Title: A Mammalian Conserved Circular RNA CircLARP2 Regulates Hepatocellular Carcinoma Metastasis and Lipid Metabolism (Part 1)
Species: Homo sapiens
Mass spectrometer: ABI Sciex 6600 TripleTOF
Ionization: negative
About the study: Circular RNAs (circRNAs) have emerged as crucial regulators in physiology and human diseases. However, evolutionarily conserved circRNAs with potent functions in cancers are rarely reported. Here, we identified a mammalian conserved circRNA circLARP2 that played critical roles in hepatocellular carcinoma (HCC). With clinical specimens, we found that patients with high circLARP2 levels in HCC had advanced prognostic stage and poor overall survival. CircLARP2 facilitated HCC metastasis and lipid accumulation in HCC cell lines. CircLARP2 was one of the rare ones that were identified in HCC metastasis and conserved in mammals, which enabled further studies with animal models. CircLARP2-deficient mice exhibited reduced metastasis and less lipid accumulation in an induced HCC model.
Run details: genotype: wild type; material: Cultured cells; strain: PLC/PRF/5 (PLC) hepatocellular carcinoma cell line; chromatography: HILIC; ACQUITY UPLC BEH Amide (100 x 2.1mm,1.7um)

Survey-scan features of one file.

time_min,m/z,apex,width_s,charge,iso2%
21.15,333.9396,4.3e5,53,-,-
21.15,435.8957,3.2e5,19,-,-
21.15,469.9160,3.0e5,18,-,-
21.15,568.8428,2.5e5,12,-,-
21.15,502.8520,1.8e5,16,-,-
21.15,390.8835,1.7e5,29,-,-
21.15,459.8869,1.5e5,37,-,-
21.15,303.9148,1.5e5,174,-,-
21.15,527.8745,1.5e5,18,-,-
21.15,570.8399,1.4e5,11,-,-
21.17,442.8959,9.5e5,18,1,39
21.17,510.8837,9.0e5,19,-,-
21.17,401.9272,3.8e5,19,-,-
21.17,512.8807,3.0e5,16,-,-
21.17,636.8307,2.4e5,13,-,-
21.17,648.8568,2.4e5,14,-,-
21.17,458.8703,2.3e5,12,-,-
21.17,704.8185,2.2e5,13,-,-
21.17,292.9880,1.7e5,36,-,-
21.17,496.9516,1.6e5,20,-,-
21.17,503.8841,1.4e5,12,-,-
21.17,595.8626,1.4e5,12,-,-
21.17,638.8278,1.3e5,11,-,-
21.17,528.8549,1.1e5,17,-,-
21.19,578.8717,9.6e5,17,-,-
21.19,714.8476,6.1e5,17,-,-
21.19,580.8687,3.1e5,15,-,-
21.19,537.9048,2.9e5,18,-,-
21.19,526.8574,2.7e5,16,-,-
21.19,605.8916,2.6e5,17,-,-
21.19,360.9759,2.2e5,19,-,-
21.19,428.9634,1.7e5,21,-,-
21.19,772.8062,1.6e5,17,-,-
21.19,664.8314,1.4e5,14,-,-
21.19,596.8430,1.2e5,12,-,-
21.19,663.8501,1.2e5,12,-,-
21.19,460.8676,1.1e5,14,-,-
21.20,264.9355,4.2e5,31,-,-
21.20,594.8450,3.0e5,15,-,-
21.20,662.8329,3.0e5,16,-,-
21.20,798.8101,2.5e5,18,-,-
21.20,356.9423,2.3e5,21,-,-
21.20,840.7946,1.5e5,17,-,-
21.20,621.8640,1.4e5,18,-,-
21.20,918.8932,1.3e5,9,-,-
21.20,732.8199,1.2e5,15,-,-
21.20,840.8761,1.1e5,5,-,-
21.20,398.9893,1.1e5,18,-,-
21.20,628.8926,1.1e5,10,-,-
21.20,893.8143,1.0e5,18,-,-
21.22,782.8355,5.0e5,15,1,30
21.22,673.8773,2.1e5,15,-,-
21.22,492.9177,2.0e5,15,-,-
21.22,560.9055,1.6e5,14,-,-
21.22,782.9175,1.6e5,12,-,-
21.22,578.9548,1.3e5,14,-,-
21.22,334.8992,1.1e5,12,-,-
21.24,536.8864,1.0e6,19,-,-
21.24,468.8989,9.0e5,19,-,-
21.24,672.8621,8.5e5,15,-,-
21.24,646.8598,8.2e5,17,1,-
21.24,439.8902,5.5e5,23,-,-
21.24,876.8261,4.9e5,13,-,-
21.24,507.8780,4.2e5,20,-,-
21.24,850.8239,3.9e5,16,1,46
21.24,643.8534,3.5e5,17,-,-
21.24,996.8283,3.5e5,10,-,-
21.24,716.8456,2.2e5,16,-,-
21.24,934.7867,2.0e5,16,1,-
21.24,1064.8160,1.9e5,9,-,-
21.24,288.9543,1.9e5,22,-,-
21.24,646.9427,1.7e5,10,-,-
21.24,543.8762,1.7e5,19,-,-
21.24,960.7913,1.6e5,14,-,-
21.24,331.0017,1.5e5,22,-,-
21.24,426.9251,1.4e5,22,-,-
21.24,850.9041,1.4e5,10,-,-
21.24,404.8837,1.2e5,13,-,-
21.24,1054.7866,1.2e5,16,-,-
21.24,263.0137,1.1e5,30,-,-
21.26,792.8638,1.2e6,13,1,-
21.26,604.8743,9.8e5,16,-,-
21.26,400.9109,7.7e5,21,1,-
21.26,860.8520,7.6e5,13,-,-
21.26,740.8501,7.3e5,14,-,-
21.26,332.9235,7.2e5,25,1,7
21.26,808.8381,5.7e5,14,1,13
21.26,928.8396,5.0e5,12,1,-
21.26,371.9026,3.9e5,56,-,-
21.26,575.8655,3.5e5,17,-,-
21.26,944.8137,3.4e5,12,-,-
21.26,711.8411,2.9e5,15,-,-
21.26,918.8117,2.7e5,15,1,48
21.26,756.8300,2.6e5,17,1,31
21.26,824.8171,2.2e5,17,1,-
21.26,1012.8035,2.1e5,13,-,-
21.26,741.8641,2.1e5,15,-,-
21.26,986.7994,1.9e5,12,-,-
21.26,915.8045,1.9e5,11,-,-
21.26,424.9297,1.9e5,21,-,-
21.26,847.8163,1.9e5,14,-,-
21.26,402.8866,1.8e5,12,-,-
21.26,688.8425,1.8e5,23,1,28
21.26,714.9291,1.8e5,11,-,-
21.26,564.9391,1.6e5,19,-,-
21.26,632.9267,1.6e5,16,-,-
21.26,620.8557,1.6e5,26,-,-
21.26,387.1162,1.5e5,13,-,-
21.26,983.7931,1.4e5,10,1,-
21.26,1028.7798,1.3e5,12,1,-
21.26,690.8839,1.2e5,13,-,-
21.26,1048.7698,1.1e5,14,-,-
21.26,466.9771,1.1e5,11,-,-
21.26,1122.7741,1.1e5,9,-,-
21.26,778.8221,1.0e5,20,-,-
21.28,562.9012,3.1e5,20,-,-
21.28,766.8637,3.0e5,14,-,-
21.28,730.8219,2.6e5,18,-,-
21.28,834.8517,2.4e5,13,-,-
21.28,626.8784,2.4e5,17,-,-
21.28,558.8900,2.0e5,18,-,-
21.28,762.8529,2.0e5,13,-,-
21.28,475.8888,1.9e5,23,-,-
21.28,1080.7904,1.5e5,13,-,-
21.28,651.8755,1.4e5,9,-,-
21.28,611.8641,1.4e5,17,1,-
21.28,1002.7737,1.3e5,15,-,-
21.28,642.8492,1.2e5,19,-,-
21.28,583.8871,1.2e5,15,-,-
21.28,679.8524,1.2e5,13,1,-
21.28,622.8971,1.1e5,14,-,-
21.28,700.9143,1.1e5,19,-,-
21.28,1058.7969,1.1e5,13,-,-
21.28,693.8586,1.1e5,15,-,-
21.28,787.8508,1.0e5,21,-,-
21.29,718.8589,4.4e5,19,1,-
21.29,854.8350,2.7e5,16,1,-
21.29,694.8663,2.5e5,13,1,-
21.29,922.8221,2.3e5,12,1,-
21.29,779.8292,2.3e5,17,-,-
21.29,494.9135,2.0e5,21,-,-
21.29,634.8921,1.9e5,18,-,-
21.29,866.7987,1.9e5,18,-,-
21.29,498.9170,1.7e5,26,-,-
21.29,566.9044,1.7e5,20,-,-
21.29,902.8385,1.6e5,13,-,-
21.29,990.8091,1.5e5,14,-,-
21.29,846.8116,1.3e5,15,-,-
21.29,1006.7841,1.2e5,8,-,-
21.29,702.8803,1.1e5,17,-,-
21.29,970.8261,1.1e5,13,-,-
21.29,863.7932,1.1e5,18,-,-
21.29,908.7818,1.1e5,20,1,77
21.31,630.8887,3.4e5,18,-,-
21.31,892.8048,2.0e5,17,-,-
21.31,830.8399,1.6e5,13,-,-
21.31,802.8215,1.6e5,18,-,-
21.31,877.8364,1.4e5,13,-,-
21.31,617.8536,1.1e5,14,-,-
21.31,795.8046,1.1e5,19,-,-
21.31,964.8090,1.0e5,19,1,-
21.33,698.8757,3.2e5,16,-,-
21.33,870.8097,1.6e5,17,-,-
21.33,896.8227,1.5e5,17,-,-
21.33,898.8274,1.2e5,14,-,-
21.35,582.8832,6.7e5,25,-,-
21.35,650.8711,5.3e5,20,-,-
21.35,343.9965,3.1e5,18,-,-
21.35,362.9426,2.9e5,43,-,-
21.35,430.9294,2.0e5,30,-,-
21.35,776.8194,1.7e5,19,-,-
21.35,844.8065,1.4e5,19,-,-
21.35,710.8370,1.3e5,18,-,-
21.35,407.9008,1.2e5,25,-,-
21.35,848.8186,1.1e5,20,-,-
21.35,1074.7725,1.1e5,12,-,-
21.35,770.8678,1.0e5,17,-,-
21.36,514.8954,7.0e5,26,1,-
21.36,786.8468,3.9e5,18,-,-
21.36,760.8464,2.0e5,21,-,-
21.36,708.8317,2.0e5,20,-,-
21.36,598.8567,1.9e5,25,-,-
21.36,572.8560,1.9e5,29,-,-
21.36,666.8451,1.8e5,19,-,-
21.36,490.9022,1.5e5,17,-,-
21.36,339.9133,1.5e5,35,-,-
21.36,861.8564,1.3e5,16,-,-
21.36,826.8208,1.1e5,11,-,-
21.36,715.8524,1.0e5,14,-,-
21.38,692.8591,2.2e5,23,-,-
21.38,734.8321,2.0e5,20,-,-
21.38,530.8691,1.9e5,27,-,-
21.38,938.7982,1.6e5,16,-,-
21.38,912.7951,1.4e5,17,-,-
21.40,556.8840,3.0e5,28,-,-
21.40,624.8715,2.7e5,24,-,-
21.40,640.8438,1.8e5,27,-,-
21.40,780.8304,1.3e5,16,-,-
21.40,814.7899,1.1e5,26,-,-
21.42,828.8335,1.6e5,18,-,-
